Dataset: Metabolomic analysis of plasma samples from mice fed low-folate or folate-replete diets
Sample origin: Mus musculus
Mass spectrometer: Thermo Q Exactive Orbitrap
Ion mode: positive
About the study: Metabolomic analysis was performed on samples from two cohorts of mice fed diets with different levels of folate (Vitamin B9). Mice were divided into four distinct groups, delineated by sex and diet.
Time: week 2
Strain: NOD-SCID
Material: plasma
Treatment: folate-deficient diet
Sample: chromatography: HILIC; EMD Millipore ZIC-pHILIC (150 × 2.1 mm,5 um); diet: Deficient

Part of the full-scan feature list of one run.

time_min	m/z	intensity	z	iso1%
9.74	156.066	1.8e5	-	-
9.74	241.155	1.4e5	-	-
9.74	156.072	1.1e5	-	-
9.76	600.283	8.0e5	-	-
9.76	150.014	5.6e5	-	-
9.76	168.069	3.4e5	-	-
9.76	212.082	2.0e5	-	-
9.76	170.129	1.8e5	-	-
9.76	144.066	1.7e5	-	-
9.76	193.095	1.7e5	-	-
9.76	237.911	1.3e5	-	-
9.76	205.086	1.2e5	-	-
9.78	329.148	8.9e5	-	-
9.78	212.085	6.0e5	-	-
9.78	212.177	2.5e5	-	-
9.78	456.248	2.4e5	-	-
9.78	780.550	1.9e5	-	-
9.78	244.079	1.6e5	-	-
9.78	128.071	1.3e5	-	-
9.78	233.161	1.2e5	-	-
9.80	606.942	7.0e5	-	-
9.80	288.074	7.0e5	-	-
9.80	238.045	4.3e5	-	-
9.80	150.076	2.4e5	-	-
9.80	79.043	2.4e5	-	-
9.80	682.042	2.3e5	-	-
9.80	445.164	2.2e5	-	-
9.82	216.063	7.7e5	-	-
9.82	212.106	5.5e5	-	-
9.82	716.329	2.5e5	-	-
9.82	423.183	2.3e5	-	-
9.82	310.056	2.1e5	-	-
9.82	101.035	2.0e5	-	-
9.82	92.046	2.0e5	-	-
9.84	152.047	3.4e5	-	-
9.84	212.014	2.1e5	-	-
9.86	212.085	6.0e5	-	-
9.86	968.250	3.1e5	-	-
9.86	149.064	3.0e5	-	-
9.86	781.913	2.0e5	-	-
9.87	744.727	3.6e5	-	-
9.87	681.995	2.5e5	-	-
9.87	192.024	2.0e5	-	-
9.87	814.625	1.9e5	-	-
9.89	176.109	4.6e5	-	-
9.89	153.071	3.7e5	-	-
9.89	758.660	3.4e5	-	-
9.89	400.244	1.9e5	-	-
9.91	89.055	5.7e5	-	-
9.91	107.065	4.3e5	-	-
9.91	181.058	3.9e5	-	-
9.91	716.239	3.5e5	-	-
9.91	373.168	3.3e5	-	-
9.91	199.082	3.2e5	-	-
9.91	271.090	1.8e5	-	-
9.91	138.053	1.4e5	-	-
9.93	409.172	5.0e5	-	-
9.93	142.050	3.6e5	-	-
9.93	149.057	3.2e5	-	-
9.93	791.272	3.1e5	-	-
9.93	86.060	2.7e5	-	-
9.93	714.185	2.2e5	-	-
9.93	239.099	1.7e5	-	-
9.95	351.198	1.0e6	-	-
9.95	158.093	4.5e5	-	-
9.95	395.162	3.9e5	-	-
9.95	744.681	3.6e5	-	-
9.95	254.080	2.7e5	-	-
9.95	236.041	2.7e5	-	-
9.95	87.399	2.0e5	-	-
9.95	206.055	1.5e5	-	-
9.95	131.082	1.4e5	-	-
9.97	910.463	4.3e5	-	-
9.97	159.131	3.8e5	-	-
9.97	836.609	3.5e5	-	-
9.97	793.283	3.4e5	-	-
9.97	832.584	3.2e5	-	-
9.97	803.292	3.0e5	-	-
9.97	332.193	2.9e5	-	-
9.97	395.149	2.0e5	-	-
9.97	389.145	1.6e5	-	-
9.99	153.064	3.1e5	-	-
9.99	853.433	2.5e5	-	-
9.99	714.282	2.3e5	-	-
10.01	246.145	5.7e5	-	-
10.01	357.122	4.2e5	-	-
10.01	369.351	2.4e5	-	-
10.03	172.116	2.4e5	-	-
10.03	150.027	1.9e5	-	-
10.05	285.119	7.0e5	-	-
10.05	163.079	5.6e5	-	-
10.05	744.633	3.5e5	-	-
10.05	853.369	3.4e5	-	-
10.05	873.627	2.2e5	-	-
10.05	123.055	1.6e5	-	-
10.05	206.040	1.6e5	-	-
10.05	136.022	1.3e5	-	-
10.07	184.058	3.7e5	-	-
10.07	183.019	3.3e5	-	-
10.07	244.129	1.8e5	-	-
10.09	98.060	3.2e5	-	-
10.09	681.811	1.8e5	-	-
10.09	751.346	1.8e5	-	-
10.11	134.045	7.9e5	-	-
10.11	92.046	6.2e5	-	-
10.11	121.966	2.7e5	-	-
10.11	365.105	2.4e5	-	-
10.11	77.027	2.4e5	-	-
10.11	263.160	1.9e5	-	-
10.11	171.076	1.3e5	-	-
10.13	121.045	3.1e5	-	-
10.13	103.955	2.7e5	-	-
10.13	968.361	2.2e5	-	-
10.13	129.066	1.1e5	-	-
10.15	243.109	8.4e5	-	-
10.15	333.140	3.4e5	-	-
10.15	98.984	3.4e5	-	-
10.15	262.051	2.7e5	-	-
10.15	311.095	2.1e5	-	-
10.15	803.232	2.1e5	-	-
10.15	803.350	1.8e5	-	-
10.15	193.134	1.6e5	-	-
10.15	384.220	9.7e4	-	-
10.17	173.021	4.6e5	-	-
10.17	195.003	4.2e5	-	-
10.17	194.118	3.3e5	-	-
10.17	758.719	2.5e5	-	-
10.17	873.328	2.2e5	-	-
10.17	814.685	2.1e5	-	-
10.17	293.098	2.0e5	-	-
10.17	100.076	1.7e5	-	-
10.17	250.999	1.3e5	-	-
10.17	132.102	1.2e5	-	-
10.19	308.091	5.5e5	-	-
10.19	365.207	2.1e5	-	-
10.19	270.101	2.0e5	-	-
10.19	750.200	1.9e5	-	-
10.21	212.087	5.5e5	-	-
10.21	803.525	2.4e5	-	-
10.21	220.933	2.3e5	-	-
10.21	238.944	1.6e5	-	-
10.21	125.000	1.4e5	-	-
10.23	160.967	6.8e5	-	-
10.23	194.085	3.8e5	-	-
10.23	87.399	2.6e5	-	-
10.23	652.387	2.5e5	-	-
10.23	268.902	2.4e5	-	-
10.23	814.626	2.3e5	-	-
10.23	246.920	2.1e5	-	-
10.23	84.284	2.1e5	-	-
10.23	332.873	2.1e5	-	-
10.23	758.830	1.9e5	-	-
10.23	205.118	1.8e5	-	-
10.23	744.585	1.8e5	-	-
10.23	685.315	1.7e5	-	-
10.23	109.101	1.6e5	-	-
10.23	698.157	1.4e5	-	-
10.23	90.066	1.1e5	-	-
10.25	228.196	3.9e5	-	-
10.25	750.535	2.7e5	-	-
10.25	910.396	2.4e5	-	-
10.25	327.008	2.3e5	-	-
10.25	803.173	2.3e5	-	-
10.25	212.109	2.2e5	-	-
10.25	290.269	1.9e5	-	-
10.25	84.508	1.7e5	-	-
10.25	105.954	1.7e5	-	-
10.25	861.057	1.7e5	-	-
10.25	309.949	1.2e5	-	-
10.25	87.511	1.2e5	-	-
10.27	853.557	3.1e5	-	-
10.27	704.577	2.6e5	-	-
10.27	787.762	2.4e5	-	-
10.27	750.440	1.9e5	-	-
10.27	735.570	1.9e5	-	-
10.27	123.964	1.6e5	-	-
10.27	168.066	1.3e5	-	-
10.29	781.862	2.3e5	-	-
10.29	148.935	2.1e5	-	-
10.29	212.081	1.7e5	-	-
10.29	125.090	1.5e5	-	-
10.29	970.587	1.4e5	-	-
10.29	175.090	1.1e5	-	-
10.29	200.103	9.5e4	-	-
10.31	192.033	4.2e5	-	-
10.31	277.116	3.4e5	-	-
10.31	750.296	3.4e5	-	-
10.31	259.092	3.2e5	-	-
10.31	126.953	2.4e5	-	-
10.31	237.911	2.0e5	-	-
10.31	142.086	1.6e5	-	-
10.31	131.118	1.6e5	-	-
10.31	136.063	1.4e5	-	-
10.31	750.391	1.4e5	-	-
10.33	104.110	4.0e5	-	-
10.33	166.071	3.6e5	-	-
10.33	182.084	3.2e5	-	-
10.33	104.103	3.1e5	-	-
10.33	288.119	2.9e5	-	-
10.33	750.346	2.8e5	-	-
10.33	142.050	2.4e5	-	-
10.33	168.138	2.4e5	-	-
10.33	104.135	2.3e5	-	-
10.33	320.083	1.9e5	-	-
10.33	487.206	1.7e5	-	-
10.33	759.080	1.6e5	-	-
10.33	187.012	1.3e5	-	-
10.33	290.020	1.3e5	-	-
10.34	188.055	5.3e5	-	-
10.34	314.075	4.0e5	-	-
10.34	146.027	2.1e5	-	-
10.34	970.810	2.0e5	-	-
10.34	968.696	1.9e5	-	-
10.34	313.176	1.9e5	-	-
10.34	234.025	1.6e5	-	-
10.34	303.130	1.5e5	-	-
10.34	803.467	1.5e5	-	-
10.34	682.086	1.2e5	-	-
10.36	90.091	9.4e5	-	-
10.36	216.014	2.5e5	-	-
10.36	233.149	2.3e5	-	-
10.36	164.067	1.5e5	-	-
10.36	154.044	1.3e5	-	-
10.36	136.076	9.2e4	-	-
10.38	327.127	4.5e5	-	-
10.38	750.487	3.4e5	-	-
10.38	227.064	2.3e5	-	-
10.38	263.160	2.1e5	-	-
10.38	790.620	1.4e5	-	-
10.38	114.066	1.2e5	-	-
10.38	128.071	1.1e5	-	-
10.38	158.081	9.7e4	-	-
10.40	365.105	1.2e5	-	-
10.42	176.067	1.0e6	-	-
10.42	332.156	6.7e5	-	-
10.42	198.085	4.8e5	-	-
10.42	157.097	1.9e5	-	-
10.42	217.155	1.3e5	-	-
10.44	781.912	1.7e5	-	-
10.44	685.360	1.6e5	-	-
10.44	527.159	1.3e5	-	-
10.44	129.066	9.3e4	-	-
10.46	203.053	1.4e5	-	-
10.46	968.362	1.3e5	-	-
10.46	246.145	1.1e5	-	-
10.46	323.181	1.0e5	-	-
10.46	171.138	9.7e4	-	-
10.46	172.153	9.7e4	-	-
10.46	166.086	9.7e4	-	-
10.48	118.079	5.9e5	-	-
10.48	123.040	3.2e5	-	-
10.48	803.407	2.5e5	-	-
10.48	329.005	2.4e5	-	-
10.48	164.085	1.5e5	-	-
10.48	97.991	1.4e5	-	-
10.48	251.054	1.0e5	-	-
10.50	233.915	7.3e5	-	-
10.50	803.290	2.7e5	-	-
10.50	759.637	1.9e5	-	-
10.50	396.916	1.3e5	-	-
10.50	861.120	1.2e5	-	-
10.50	261.121	1.2e5	-	-
10.50	139.018	1.1e5	-	-
10.52	128.954	2.9e5	-	-
10.52	405.199	2.0e5	-	-
10.52	262.151	1.6e5	-	-
10.52	139.050	1.5e5	-	-
10.52	910.394	1.4e5	-	-
10.52	140.118	1.3e5	-	-
10.52	217.107	7.9e4	-	-
10.54	758.775	1.8e5	-	-
10.54	744.774	1.4e5	-	-
10.56	759.194	2.7e5	-	-
10.56	853.496	2.1e5	-	-
10.56	314.123	2.0e5	-	-
10.56	255.064	1.2e5	-	-
10.56	716.329	1.2e5	-	-
10.56	193.095	1.1e5	-	-
10.56	833.588	9.3e4	-	-
10.58	235.913	6.7e5	-	-
10.58	803.349	2.7e5	-	-
10.58	683.374	2.3e5	-	-
10.58	331.147	1.5e5	-	-
10.58	445.165	1.3e5	-	-
10.58	163.133	1.1e5	-	-
10.58	159.113	1.0e5	-	-
10.58	811.665	9.2e4	-	-
10.60	284.122	4.0e5	-	-
10.60	257.074	3.0e5	-	-
10.60	803.231	2.9e5	-	-
10.60	970.255	2.6e5	-	-
10.60	683.274	1.9e5	-	-
10.60	683.475	1.6e5	-	-
10.60	217.082	1.1e5	-	-
10.60	126.074	1.1e5	-	-
10.60	910.195	1.1e5	-	-
10.60	147.984	9.6e4	-	-
10.60	178.123	8.9e4	-	-
10.62	291.155	5.3e5	-	-
10.62	231.098	3.8e5	-	-
10.62	284.995	2.1e5	-	-
10.62	142.026	2.1e5	-	-
10.62	780.550	2.0e5	-	-
10.62	873.427	2.0e5	-	-
10.62	710.830	1.7e5	-	-
10.64	271.027	9.1e5	-	-
10.64	267.020	4.1e5	-	-
10.64	247.129	2.6e5	-	-
10.64	854.091	1.6e5	-	-
10.64	151.984	1.4e5	-	-
10.64	204.134	1.2e5	-	-
10.66	278.987	3.4e5	-	-
10.66	353.192	2.6e5	-	-
10.66	251.041	2.6e5	-	-
10.66	854.218	2.3e5	-	-
10.66	257.149	1.9e5	-	-
10.66	212.013	1.6e5	-	-
10.66	212.175	1.5e5	-	-
10.66	248.042	1.4e5	-	-
10.66	252.049	1.4e5	-	-
10.66	293.009	1.3e5	-	-
10.66	273.023	1.0e5	-	-
10.68	190.993	6.2e5	-	-
10.68	853.431	2.8e5	-	-
10.68	212.081	1.6e5	-	-
10.68	212.974	1.2e5	-	-
10.70	295.150	9.2e5	1	15
10.70	232.140	7.5e5	-	-
10.70	232.166	4.2e5	-	-
10.70	212.106	3.8e5	-	-
10.70	147.113	3.1e5	-	-
10.70	233.161	2.2e5	-	-
10.70	853.370	1.7e5	-	-
10.70	744.441	1.7e5	-	-
10.72	298.137	3.8e5	-	-
10.72	284.086	1.1e5	-	-
10.74	219.134	4.7e5	-	-
10.76	133.061	2.1e5	-	-
10.78	221.077	3.4e5	-	-
10.78	772.584	1.7e5	-	-
10.80	300.891	1.5e5	-	-
10.82	173.154	1.3e5	-	-
10.86	256.928	3.1e5	-	-
10.86	100.112	2.5e5	-	-
10.86	254.939	2.0e5	-	-
10.88	757.150	2.5e5	-	-
10.90	358.876	2.9e5	-	-
10.90	416.860	2.8e5	-	-
10.90	223.075	2.6e5	-	-
10.90	735.570	1.4e5	-	-
10.92	176.962	6.9e5	-	-
10.92	336.894	4.5e5	-	-
10.92	438.842	2.4e5	-	-
10.92	753.615	1.8e5	-	-
10.96	797.495	2.4e5	-	-
10.96	414.884	1.4e5	-	-
10.98	380.858	3.8e5	-	-
10.98	316.894	1.5e5	-	-
11.00	752.034	2.5e5	-	-
11.02	278.910	2.9e5	-	-
11.04	798.845	1.7e5	-	-
11.06	776.623	4.1e5	-	-
11.06	735.829	3.6e5	-	-
11.08	823.537	2.3e5	-	-
11.08	822.189	1.9e5	-	-
11.10	798.813	3.3e5	-	-
11.10	755.168	2.0e5	-	-
11.12	142.948	4.3e5	-	-
11.14	776.652	5.1e5	-	-
11.14	353.134	2.0e5	-	-
11.16	735.882	4.2e5	-	-
11.16	218.150	3.5e5	-	-
11.16	798.757	3.3e5	-	-
11.17	347.180	4.8e5	-	-
11.17	776.707	2.9e5	-	-
11.19	822.160	4.0e5	-	-
11.19	776.403	2.6e5	-	-
11.19	262.907	1.8e5	-	-
11.19	233.161	1.7e5	-	-
11.21	796.869	3.1e5	-	-
11.21	698.965	2.4e5	-	-
11.21	811.665	2.0e5	-	-
11.23	295.150	9.8e5	-	-
11.23	291.155	6.0e5	-	-
11.23	873.419	3.2e5	-	-
11.25	734.569	4.9e5	-	-
11.25	776.124	2.5e5	-	-
11.25	300.891	2.0e5	-	-
11.27	716.908	3.4e5	-	-
11.27	755.659	3.2e5	-	-
11.27	822.426	3.0e5	-	-
11.27	717.037	2.5e5	-	-
11.27	131.107	1.6e5	-	-
11.29	716.936	3.9e5	-	-
11.29	234.145	2.9e5	-	-
11.29	752.895	2.1e5	-	-
11.31	205.118	6.4e5	-	-
11.33	175.144	9.8e5	-	-
11.33	291.130	6.9e5	-	-
11.33	776.567	6.3e5	-	-
